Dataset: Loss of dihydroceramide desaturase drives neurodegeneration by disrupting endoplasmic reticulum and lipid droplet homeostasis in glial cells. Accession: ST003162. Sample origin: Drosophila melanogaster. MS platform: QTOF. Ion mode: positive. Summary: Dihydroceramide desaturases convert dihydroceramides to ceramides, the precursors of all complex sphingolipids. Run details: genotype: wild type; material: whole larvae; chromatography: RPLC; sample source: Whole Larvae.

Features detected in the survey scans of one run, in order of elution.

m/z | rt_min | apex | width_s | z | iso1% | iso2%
238.862 | 1.40 | 1.6e3 | 4 | - | - | -
112.895 | 1.41 | 9.5e3 | 5 | - | - | -
134.019 | 1.41 | 6.7e3 | 5 | - | - | -
196.877 | 1.41 | 4.3e3 | 4 | - | - | -
152.032 | 1.41 | 3.4e3 | 6 | - | - | -
276.000 | 1.41 | 2.7e3 | 6 | - | - | -
498.994 | 1.41 | 2.6e3 | 5 | - | - | -
150.013 | 1.41 | 2.2e3 | 4 | - | - | -
229.979 | 1.41 | 2.2e3 | 4 | - | - | -
149.992 | 1.41 | 1.9e3 | 4 | - | - | -
207.999 | 1.41 | 1.6e3 | 3 | - | - | -
232.959 | 1.41 | 1.6e3 | 6 | - | - | -
158.921 | 1.41 | 1.6e3 | 7 | - | - | -
180.002 | 1.41 | 1.4e3 | 4 | - | - | -
207.013 | 1.41 | 9.4e3 | 6 | - | - | -
203.052 | 1.41 | 9.1e3 | 6 | - | - | -
200.974 | 1.41 | 3.4e3 | 3 | - | - | -
155.042 | 1.41 | 2.8e3 | 7 | - | - | -
214.140 | 1.41 | 2.6e3 | 6 | - | - | -
204.061 | 1.41 | 1.9e3 | 7 | - | - | -
306.080 | 1.41 | 1.9e3 | 4 | - | - | -
274.953 | 1.41 | 1.9e3 | 5 | - | - | -
409.110 | 1.41 | 1.6e3 | 3 | - | - | -
343.101 | 1.41 | 1.6e3 | 4 | - | - | -
232.921 | 1.41 | 1.6e3 | 4 | - | - | -
502.150 | 1.41 | 1.6e3 | 4 | - | - | -
476.134 | 1.41 | 1.4e3 | 5 | - | - | -
200.040 | 1.42 | 5.4e3 | 12 | - | - | -
178.992 | 1.42 | 5.2e3 | 4 | - | - | -
449.067 | 1.42 | 5.1e3 | 7 | 1 | 17 | -
138.052 | 1.42 | 4.0e3 | 5 | - | - | -
164.028 | 1.42 | 3.7e3 | 5 | - | - | -
216.947 | 1.42 | 3.0e3 | 3 | - | - | -
455.011 | 1.42 | 2.9e3 | 5 | - | - | -
124.047 | 1.42 | 2.8e3 | 5 | - | - | -
501.038 | 1.42 | 2.8e3 | 7 | - | - | -
568.161 | 1.42 | 2.7e3 | 4 | 1 | 28 | -
205.067 | 1.42 | 2.3e3 | 5 | - | - | -
222.988 | 1.42 | 1.8e3 | 5 | - | - | -
781.155 | 1.42 | 1.7e3 | 6 | - | - | -
266.074 | 1.42 | 1.6e3 | 5 | - | - | -
194.966 | 1.42 | 1.6e3 | 4 | - | - | -
140.068 | 1.42 | 1.5e3 | 9 | - | - | -
219.025 | 1.42 | 1.4e3 | 5 | - | - | -
579.113 | 1.42 | 1.4e3 | 4 | - | - | -
176.008 | 1.43 | 8.0e3 | 4 | - | - | -
148.060 | 1.43 | 5.1e3 | 10 | - | - | -
252.971 | 1.43 | 2.8e3 | 5 | - | - | -
322.054 | 1.43 | 2.7e3 | 5 | - | - | -
120.064 | 1.43 | 2.6e3 | 3 | - | - | -
191.981 | 1.43 | 2.2e3 | 3 | - | - | -
274.162 | 1.43 | 2.0e3 | 14 | - | - | -
292.198 | 1.43 | 1.6e3 | 5 | - | - | -
457.009 | 1.43 | 1.5e3 | 5 | - | - | -
193.006 | 1.44 | 9.0e3 | 3 | - | - | -
90.054 | 1.44 | 8.6e3 | 9 | - | - | -
192.159 | 1.44 | 4.7e3 | 11 | - | - | -
230.963 | 1.44 | 3.9e3 | 4 | - | - | -
257.992 | 1.44 | 3.8e3 | 4 | - | - | -
208.981 | 1.44 | 3.7e3 | 3 | - | - | -
214.990 | 1.44 | 3.2e3 | 4 | - | - | -
185.032 | 1.44 | 3.1e3 | 6 | - | - | -
269.089 | 1.44 | 2.8e3 | 6 | 1 | 29 | -
212.998 | 1.44 | 2.4e3 | 5 | - | - | -
260.051 | 1.44 | 2.3e3 | 3 | - | - | -
227.138 | 1.44 | 2.0e3 | 16 | - | - | -
535.124 | 1.44 | 1.6e3 | 4 | - | - | -
209.009 | 1.44 | 1.4e3 | 2 | - | - | -
271.075 | 1.44 | 1.4e3 | 15 | - | - | -
102.054 | 1.45 | 9.1e3 | 8 | - | - | -
95.048 | 1.45 | 8.3e3 | 5 | - | - | -
133.059 | 1.45 | 1.9e3 | 10 | - | - | -
162.050 | 1.45 | 1.8e3 | 6 | - | - | -
228.972 | 1.45 | 1.8e3 | 3 | - | - | -
244.078 | 1.45 | 1.7e3 | 6 | - | - | -
246.937 | 1.45 | 1.7e3 | 4 | - | - | -
329.083 | 1.45 | 1.4e3 | 4 | - | - | -
364.137 | 1.45 | 1.4e3 | 8 | - | - | -
70.064 | 1.46 | 7.2e3 | 7 | - | - | -
147.043 | 1.46 | 7.1e3 | 7 | - | - | -
176.065 | 1.46 | 6.9e3 | 4 | - | - | -
159.027 | 1.46 | 5.5e3 | 6 | - | - | -
268.103 | 1.46 | 4.8e3 | 5 | - | - | -
232.153 | 1.46 | 4.5e3 | 6 | 1 | 21 | -
192.038 | 1.46 | 4.1e3 | 5 | - | - | -
156.042 | 1.46 | 2.6e3 | 5 | - | - | -
273.048 | 1.46 | 2.2e3 | 5 | - | - | -
358.149 | 1.46 | 1.9e3 | 8 | - | - | -
69.069 | 1.46 | 1.9e3 | 5 | - | - | -
473.213 | 1.46 | 1.6e3 | 5 | - | - | -
524.197 | 1.46 | 1.6e3 | 5 | - | - | -
215.138 | 1.46 | 1.4e3 | 6 | - | - | -
150.058 | 1.46 | 7.6e3 | 7 | - | - | -
133.031 | 1.46 | 6.1e3 | 4 | - | - | -
210.049 | 1.46 | 5.6e3 | 4 | - | - | -
175.000 | 1.46 | 4.7e3 | 5 | - | - | -
216.014 | 1.46 | 3.7e3 | 10 | - | - | -
226.023 | 1.46 | 3.4e3 | 4 | - | - | -
247.042 | 1.46 | 3.4e3 | 5 | - | - | -
263.016 | 1.46 | 2.5e3 | 5 | - | - | -
541.261 | 1.46 | 2.2e3 | 5 | - | - | -
346.221 | 1.46 | 2.0e3 | 8 | - | - | -
209.091 | 1.46 | 1.9e3 | 4 | - | - | -
347.120 | 1.46 | 1.8e3 | 7 | - | - | -
585.288 | 1.46 | 1.7e3 | 5 | - | - | -
282.048 | 1.46 | 1.6e3 | 7 | - | - | -
251.135 | 1.46 | 1.5e3 | 8 | - | - | -
88.020 | 1.46 | 1.5e3 | 6 | - | - | -
77.038 | 1.47 | 9.7e3 | 6 | - | - | -
205.096 | 1.47 | 9.6e3 | 5 | 1 | 17 | -
104.053 | 1.47 | 6.3e3 | 5 | - | - | -
107.048 | 1.47 | 6.1e3 | 8 | - | - | -
105.044 | 1.47 | 4.3e3 | 5 | - | - | -
453.209 | 1.47 | 3.5e3 | 4 | 1 | 36 | -
56.048 | 1.47 | 2.9e3 | 7 | - | - | -
146.058 | 1.47 | 2.7e3 | 10 | - | - | -
497.235 | 1.47 | 2.6e3 | 4 | 1 | 29 | -
373.137 | 1.47 | 2.5e3 | 5 | - | - | -
249.059 | 1.47 | 1.6e3 | 5 | - | - | -
427.120 | 1.47 | 1.6e3 | 8 | - | - | -
192.070 | 1.47 | 1.6e3 | 9 | - | - | -
139.050 | 1.47 | 1.5e3 | 16 | - | - | -
673.339 | 1.47 | 1.5e3 | 5 | - | - | -
169.035 | 1.47 | 1.4e3 | 7 | - | - | -
474.218 | 1.47 | 1.4e3 | 4 | - | - | -
629.314 | 1.47 | 1.4e3 | 4 | - | - | -
204.027 | 1.47 | 1.4e3 | 3 | - | - | -
180.088 | 1.48 | 8.9e3 | 4 | 1 | 16 | -
261.058 | 1.48 | 7.6e3 | 9 | - | - | -
229.154 | 1.48 | 7.3e3 | 9 | 1 | 15 | -
131.050 | 1.48 | 6.8e3 | 6 | - | - | -
321.130 | 1.48 | 5.4e3 | 4 | 1 | 18 | -
377.146 | 1.48 | 3.9e3 | 9 | 1 | 29 | -
409.182 | 1.48 | 3.5e3 | 4 | 1 | 30 | -
277.031 | 1.48 | 3.5e3 | 9 | - | - | -
202.070 | 1.48 | 3.4e3 | 4 | - | - | -
415.101 | 1.48 | 2.9e3 | 4 | - | - | -
149.059 | 1.48 | 2.9e3 | 2 | - | - | -
98.059 | 1.48 | 2.8e3 | 11 | - | - | -
93.068 | 1.48 | 2.6e3 | 9 | - | - | -
280.056 | 1.48 | 2.5e3 | 4 | - | - | -
131.091 | 1.48 | 2.3e3 | 10 | - | - | -
79.053 | 1.48 | 2.2e3 | 8 | - | - | -
213.122 | 1.48 | 2.1e3 | 11 | - | - | -
263.139 | 1.48 | 1.7e3 | 10 | - | - | -
144.079 | 1.48 | 1.6e3 | 5 | - | - | -
119.087 | 1.48 | 1.5e3 | 6 | - | - | -
477.117 | 1.48 | 1.5e3 | 3 | - | - | -
109.073 | 1.48 | 1.5e3 | 4 | - | - | -
101.107 | 1.48 | 1.4e3 | 5 | - | - | -
277.104 | 1.49 | 6.9e3 | 5 | 1 | 17 | 15
261.128 | 1.49 | 6.3e3 | 9 | - | - | -
218.043 | 1.49 | 5.9e3 | 6 | - | - | -
162.997 | 1.49 | 5.8e3 | 3 | - | - | -
200.953 | 1.49 | 4.2e3 | 3 | - | - | -
184.979 | 1.49 | 3.9e3 | 3 | - | - | -
305.157 | 1.49 | 3.3e3 | 4 | - | - | -
409.136 | 1.49 | 2.7e3 | 8 | - | - | -
264.081 | 1.49 | 2.6e3 | 3 | - | - | -
216.927 | 1.49 | 1.8e3 | 3 | - | - | -
346.063 | 1.49 | 1.8e3 | 4 | - | - | -
159.091 | 1.49 | 1.6e3 | 8 | - | - | -
476.305 | 1.49 | 1.6e3 | 8 | - | - | -
173.078 | 1.50 | 7.4e3 | 4 | - | - | -
425.110 | 1.50 | 6.5e3 | 9 | 1 | 25 | -
150.976 | 1.50 | 3.9e3 | 4 | - | - | -
151.095 | 1.50 | 3.9e3 | 8 | - | - | -
148.114 | 1.50 | 3.1e3 | 9 | - | - | -
178.971 | 1.50 | 2.9e3 | 4 | - | - | -
387.155 | 1.50 | 2.9e3 | 9 | - | - | -
245.096 | 1.50 | 2.7e3 | 10 | - | - | -
194.945 | 1.50 | 2.4e3 | 3 | - | - | -
246.175 | 1.50 | 2.2e3 | 5 | - | - | -
166.949 | 1.50 | 2.1e3 | 4 | - | - | -
318.190 | 1.50 | 2.0e3 | 8 | - | - | -
181.024 | 1.50 | 1.9e3 | 7 | - | - | -
267.077 | 1.50 | 1.8e3 | 9 | - | - | -
432.279 | 1.50 | 1.6e3 | 8 | - | - | -
388.255 | 1.50 | 1.4e3 | 9 | - | - | -
362.037 | 1.50 | 1.4e3 | 5 | - | - | -
283.174 | 1.50 | 1.4e3 | 8 | - | - | -
239.148 | 1.51 | 3.6e3 | 8 | - | - | -
202.106 | 1.51 | 2.8e3 | 8 | - | - | -
89.058 | 1.51 | 2.6e3 | 8 | - | - | -
189.051 | 1.51 | 2.1e3 | 5 | - | - | -
94.041 | 1.51 | 2.0e3 | 12 | - | - | -
283.050 | 1.51 | 1.8e3 | 9 | - | - | -
189.131 | 1.51 | 1.7e3 | 6 | - | - | -
289.090 | 1.51 | 1.6e3 | 7 | - | - | -
194.031 | 1.51 | 9.9e3 | 10 | 1 | 11 | -
124.039 | 1.51 | 9.4e3 | 3 | - | - | -
100.075 | 1.51 | 9.3e3 | 13 | - | - | -
305.063 | 1.51 | 1.6e3 | 4 | - | - | -
258.108 | 1.52 | 5.5e3 | 6 | - | - | -
100.020 | 1.52 | 4.9e3 | 7 | - | - | -
399.144 | 1.52 | 4.2e3 | 21 | - | - | -
80.049 | 1.52 | 1.8e3 | 7 | - | - | -
82.051 | 1.53 | 8.3e3 | 9 | - | - | -
111.054 | 1.53 | 3.5e3 | 12 | - | - | -
179.064 | 1.53 | 2.7e3 | 14 | - | - | -
